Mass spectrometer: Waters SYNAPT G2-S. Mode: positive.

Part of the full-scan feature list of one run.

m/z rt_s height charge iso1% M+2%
178.898 171 1.1e2 - - -
318.770 171 9.2e1 - - -
95.969 171 3.6e2 - - -
194.106 171 3.4e2 - - -
114.978 171 2.3e2 - - -
136.913 171 7.4e1 - - -
209.970 172 2.5e2 - - -
112.961 172 1.6e2 - - -
218.856 172 1.4e2 - - -
184.916 172 1.3e2 - - -
173.921 172 1.3e2 - - -
186.911 172 6.8e1 - - -
93.970 173 1.7e2 - - -
161.002 173 1.0e2 - - -
229.129 173 9.9e1 - - -
246.851 173 2.8e2 - - -
301.058 173 2.6e2 - - -
247.877 173 1.9e2 - - -
149.015 173 1.8e2 - - -
138.943 173 1.5e2 - - -
157.954 173 1.5e2 - - -
429.214 173 1.4e2 - - -
138.957 173 2.7e2 - - -
223.894 173 2.7e2 - - -
145.028 173 2.1e2 - - -
90.971 173 1.3e2 - - -
102.949 173 7.6e1 - - -
100.952 174 3.3e2 - - -
98.967 174 2.7e2 - - -
99.964 174 2.6e2 - - -
111.962 174 2.6e2 - - -
142.956 174 1.9e2 - - -
105.028 174 1.1e2 - - -
169.897 176 1.2e2 - - -
152.048 176 1.2e2 - - -
110.003 176 7.2e1 - - -
158.951 177 3.6e2 - - -
208.932 177 3.3e2 - - -
152.895 177 1.5e2 - - -
170.087 177 1.3e2 - - -
190.924 178 3.9e2 - - -
213.877 178 2.9e2 - - -
413.242 178 2.1e2 - - -
156.881 178 1.2e2 - - -
268.898 178 2.9e2 - - -
141.928 178 1.6e2 - - -
116.924 178 8.9e1 - - -
178.900 179 1.9e2 - - -
185.914 179 1.3e2 - - -
150.908 179 1.1e2 - - -
124.949 180 2.0e2 - - -
98.980 180 1.7e2 - - -
165.903 180 1.4e2 - - -
260.923 180 1.2e2 - - -
238.922 180 6.8e1 - - -
176.975 181 2.5e2 - - -
78.981 181 2.5e2 - - -
187.116 181 1.5e2 - - -
295.819 181 8.9e1 - - -
175.909 181 7.2e1 - - -
184.875 182 1.9e2 - - -
171.137 182 1.4e2 - - -
122.055 182 1.2e2 - - -
145.028 182 1.2e2 - - -
177.948 182 1.1e2 - - -
185.885 182 9.6e1 - - -
166.950 183 2.6e2 - - -
191.925 183 2.6e2 - - -
140.060 183 1.4e2 - - -
317.032 183 9.8e1 - - -
236.922 183 9.1e1 - - -
268.895 184 3.3e2 - - -
104.003 184 3.3e2 - - -
177.117 184 2.2e2 - - -
219.919 184 1.0e2 - - -
301.058 185 1.9e2 - - -
219.927 185 1.9e2 - - -
167.908 186 3.6e2 - - -
117.928 186 3.0e2 - - -
109.963 186 2.2e2 - - -
124.949 186 1.5e2 - - -
114.964 186 1.4e2 - - -
179.981 187 1.8e2 - - -
133.920 187 1.3e2 - - -
269.900 187 1.3e2 - - -
115.001 187 1.2e2 - - -
131.996 187 1.0e2 - - -
197.976 187 6.6e1 - - -
171.140 187 2.4e2 - - -
192.929 187 2.0e2 - - -
143.952 187 1.7e2 - - -
71.925 187 1.6e2 - - -
150.907 189 1.5e2 - - -
186.913 189 1.1e2 - - -
149.015 190 2.8e2 - - -
94.961 190 1.9e2 - - -
145.922 190 1.8e2 - - -
429.219 190 1.2e2 - - -
141.927 190 1.1e2 - - -
200.132 190 7.5e1 - - -
102.008 191 4.3e2 - - -
161.003 191 2.5e2 - - -
187.914 191 2.0e2 - - -
275.872 191 1.7e2 - - -
96.967 191 9.8e1 - - -
194.943 191 8.6e1 - - -
183.102 191 3.7e2 - - -
98.968 191 2.3e2 - - -
161.087 191 1.8e2 - - -
218.856 191 1.6e2 - - -
307.842 191 1.1e2 - - -
189.925 191 9.4e1 - - -
408.766 191 8.2e1 - - -
217.849 192 2.6e2 - - -
136.055 192 2.2e2 - - -
262.847 192 1.5e2 - - -
114.966 192 1.3e2 - - -
240.866 192 9.3e1 - - -
271.893 192 8.3e1 - - -
234.848 192 8.1e1 - - -
236.925 192 2.2e2 - - -
118.080 192 2.1e2 - - -
201.876 192 2.0e2 - - -
173.071 192 1.8e2 - - -
279.844 192 8.3e1 - - -
137.957 192 2.6e2 - - -
139.957 192 2.6e2 - - -
193.897 192 9.9e1 - - -
115.972 192 9.7e1 - - -
113.934 192 8.0e1 - - -
173.860 192 7.7e1 - - -
156.033 193 3.0e2 - - -
246.849 194 4.3e2 - - -
213.877 194 2.6e2 - - -
277.845 194 6.3e1 - - -
151.914 195 1.7e2 - - -
428.014 195 1.2e2 - - -
117.953 195 1.0e2 - - -
181.918 195 8.5e1 - - -
101.958 195 1.8e2 - - -
136.914 195 1.8e2 - - -
90.972 195 1.3e2 - - -
96.967 195 1.3e2 - - -
109.964 195 1.2e2 - - -
191.134 195 9.4e1 - - -
100.927 196 2.2e2 - - -
183.103 196 2.0e2 - - -
70.938 196 1.5e2 - - -
191.906 196 1.3e2 - - -
185.913 196 1.0e2 - - -
103.951 197 1.8e2 - - -
114.963 197 1.6e2 - - -
207.975 197 1.0e2 - - -
232.930 197 7.5e1 - - -
268.895 198 2.7e2 - - -
176.975 198 2.7e2 - - -
124.950 198 1.8e2 - - -
138.957 198 1.8e2 - - -
247.878 198 1.8e2 - - -
273.874 198 1.6e2 - - -
169.896 198 1.2e2 - - -
121.966 199 1.7e2 - - -
71.926 199 1.2e2 - - -
105.028 199 1.1e2 - - -
108.956 201 3.2e2 - - -
118.080 201 1.9e2 - - -
175.911 201 1.8e2 - - -
208.933 202 3.7e2 - - -
140.954 202 2.0e2 - - -
98.979 202 1.6e2 - - -
260.922 202 1.4e2 - - -
269.901 202 9.2e1 - - -
173.922 202 1.5e2 - - -
120.005 202 1.5e2 - - -
158.952 202 4.6e2 - - -
125.980 202 1.3e2 - - -
240.871 202 7.4e1 - - -
102.008 203 2.9e2 - - -
186.913 203 1.4e2 - - -
157.994 203 1.2e2 - - -
258.872 203 2.4e2 - - -
111.962 203 2.2e2 - - -
199.169 203 2.1e2 - - -
202.883 203 1.3e2 - - -
140.062 203 1.2e2 - - -
149.898 203 1.1e2 - - -
157.953 203 1.1e2 - - -
131.075 203 9.5e1 - - -
214.906 204 3.1e2 - - -
219.924 204 2.3e2 - - -
162.928 204 1.3e2 - - -
217.094 204 9.8e1 - - -
241.870 205 3.2e2 - - -
138.957 205 2.5e2 - - -
279.852 205 1.3e2 - - -
142.952 205 2.2e2 - - -
165.904 205 1.2e2 - - -
262.846 205 9.6e1 - - -
140.988 205 7.0e1 - - -
138.965 206 1.9e2 - - -
301.057 206 1.8e2 - - -
161.004 206 1.5e2 - - -
193.897 206 1.4e2 - - -
182.954 206 1.3e2 - - -
141.976 207 2.2e2 - - -
192.930 207 1.6e2 - - -
145.945 207 1.6e2 - - -
114.978 207 1.3e2 - - -
171.140 207 3.1e2 - - -
214.903 207 2.8e2 - - -
270.900 207 6.0e1 - - -
120.004 208 2.2e2 - - -
152.049 208 1.1e2 - - -
113.935 208 9.8e1 - - -
218.856 209 1.1e2 - - -
270.873 209 9.4e1 - - -
94.961 209 2.1e2 - - -
258.869 209 1.5e2 - - -
161.087 209 1.4e2 - - -
197.117 209 1.0e2 - - -
201.876 210 1.8e2 - - -
118.079 210 1.8e2 - - -
131.075 210 1.6e2 - - -
234.924 210 1.2e2 - - -
428.016 210 9.0e1 - - -
136.923 210 4.6e2 - - -
242.871 210 1.4e2 - - -
219.043 210 1.2e2 - - -
184.915 210 1.2e2 - - -
267.888 210 1.1e2 - - -
104.003 211 3.7e2 - - -
179.980 211 1.7e2 - - -
186.910 211 1.5e2 - - -
223.894 212 2.2e2 - - -
134.935 212 2.0e2 - - -
186.916 212 1.7e2 - - -
177.119 212 1.5e2 - - -
158.966 212 1.2e2 - - -
429.214 212 1.2e2 - - -
149.900 212 9.8e1 - - -
168.946 212 8.1e1 - - -
88.976 212 7.5e1 - - -
156.034 214 2.7e2 - - -
78.981 214 1.4e2 - - -
209.967 214 1.4e2 - - -
114.976 214 1.3e2 - - -
98.966 215 2.5e2 - - -
114.961 215 2.1e2 - - -
213.880 215 1.7e2 - - -
114.999 215 8.1e1 - - -
173.068 215 2.8e2 - - -
171.138 215 1.5e2 - - -
181.977 215 1.1e2 - - -
347.795 215 9.7e1 - - -
84.933 215 9.4e1 - - -
213.910 215 9.3e1 - - -
155.965 215 1.7e2 - - -
115.957 215 1.4e2 - - -
136.915 215 9.8e1 - - -
140.064 215 9.7e1 - - -
111.962 216 2.8e2 - - -
143.952 216 1.7e2 - - -
121.965 216 1.3e2 - - -
98.979 216 1.2e2 - - -
217.092 216 1.1e2 - - -
143.947 216 9.3e1 - - -
208.932 216 2.9e2 - - -
280.078 217 3.8e2 - - -
166.949 217 1.9e2 - - -
177.941 217 1.4e2 - - -
192.926 217 1.2e2 - - -
193.907 217 8.4e1 - - -
392.792 217 7.1e1 - - -
130.001 217 1.6e2 - - -
214.906 218 2.4e2 - - -
202.884 218 2.0e2 - - -
170.086 218 1.9e2 - - -
185.916 218 1.4e2 - - -
109.963 218 1.1e2 - - -
138.944 218 1.1e2 - - -
246.849 219 3.9e2 - - -
100.927 219 2.1e2 - - -
116.969 219 1.6e2 - - -
209.971 219 1.5e2 - - -
176.976 219 1.2e2 - - -
182.180 219 7.5e1 - - -
95.969 219 2.6e2 - - -
165.903 219 1.6e2 - - -
217.848 219 1.5e2 - - -
71.926 219 1.0e2 - - -
113.934 219 9.2e1 - - -
110.002 219 8.7e1 - - -
102.008 221 3.5e2 - - -
236.925 221 2.3e2 - - -
136.055 221 2.2e2 - - -
173.070 221 2.4e2 - - -
301.061 221 1.2e2 - - -
115.961 221 1.1e2 - - -
428.008 221 9.4e1 - - -
295.819 222 7.4e1 - - -
97.955 222 7.1e1 - - -
247.852 222 9.2e1 - - -
136.924 223 4.8e2 - - -
301.055 223 2.4e2 - - -
162.928 223 1.0e2 - - -
88.976 223 9.1e1 - - -
98.951 223 8.7e1 - - -
138.955 224 1.8e2 - - -
115.958 224 1.7e2 - - -
187.115 224 1.3e2 - - -
155.965 224 1.3e2 - - -
194.943 224 1.0e2 - - -
158.966 224 9.2e1 - - -
229.848 224 7.8e1 - - -
171.140 224 2.9e2 - - -
133.919 224 1.7e2 - - -
157.953 224 1.4e2 - - -
121.964 224 1.1e2 - - -
258.872 226 3.0e2 - - -
131.998 226 1.9e2 - - -
156.882 226 8.4e1 - - -
161.088 227 1.2e2 - - -
156.033 227 3.2e2 - - -
175.910 227 1.3e2 - - -
117.927 228 4.9e2 - - -
158.954 228 4.0e2 - - -
137.957 228 2.6e2 - - -
247.881 228 1.9e2 - - -
209.970 228 1.8e2 - - -
202.884 228 1.4e2 - - -
122.054 228 1.3e2 - - -
258.868 228 9.7e1 - - -
114.965 228 1.7e2 - - -
181.976 228 1.6e2 - - -
165.903 228 1.2e2 - - -
125.961 228 9.3e1 - - -
136.914 228 8.7e1 - - -
201.875 228 1.7e2 - - -
186.913 228 1.5e2 - - -
207.973 228 1.4e2 - - -
140.061 228 1.2e2 - - -
104.003 229 3.0e2 - - -
219.886 229 1.1e2 - - -
185.913 229 9.8e1 - - -
112.046 229 8.5e1 - - -
218.916 229 2.2e2 - - -
114.957 229 2.0e2 - - -
120.005 229 1.9e2 - - -
103.950 229 9.6e1 - - -
155.966 229 2.0e2 - - -
143.950 229 1.1e2 - - -
145.027 229 1.1e2 - - -
262.846 229 9.6e1 - - -
111.978 229 5.9e1 - - -
138.958 229 3.1e2 - - -
94.961 229 1.8e2 - - -
108.956 229 1.5e2 - - -
145.922 230 1.7e2 - - -
218.857 231 1.6e2 - - -
210.921 231 1.2e2 - - -
194.923 231 9.0e1 - - -
102.949 231 6.5e1 - - -
301.060 232 2.4e2 - - -
217.093 232 1.8e2 - - -
170.088 232 1.1e2 - - -
232.061 232 8.9e1 - - -
151.914 233 2.3e2 - - -
197.117 233 2.1e2 - - -
139.955 233 1.7e2 - - -
90.972 233 1.7e2 - - -
428.009 233 1.6e2 - - -
96.967 233 7.5e1 - - -
347.796 233 1.2e2 - - -
279.853 233 8.6e1 - - -
114.960 234 2.9e2 - - -
141.976 234 2.6e2 - - -
78.981 234 1.9e2 - - -
140.952 234 1.6e2 - - -
168.945 234 1.4e2 - - -
280.856 234 1.3e2 - - -
154.959 234 9.0e1 - - -
220.920 234 8.2e1 - - -
138.944 234 1.2e2 - - -
247.881 234 1.2e2 - - -
178.898 234 7.5e1 - - -
176.974 235 2.0e2 - - -
130.058 235 1.4e2 - - -
268.895 235 2.9e2 - - -
166.949 235 2.2e2 - - -
173.859 235 1.0e2 - - -
318.773 235 7.3e1 - - -
136.054 236 2.2e2 - - -
109.964 236 1.2e2 - - -
93.970 236 1.1e2 - - -
157.954 236 8.6e1 - - -
177.937 236 7.9e1 - - -
208.933 236 3.2e2 - - -
101.959 236 8.6e1 - - -
101.944 236 7.3e1 - - -
102.008 236 3.3e2 - - -
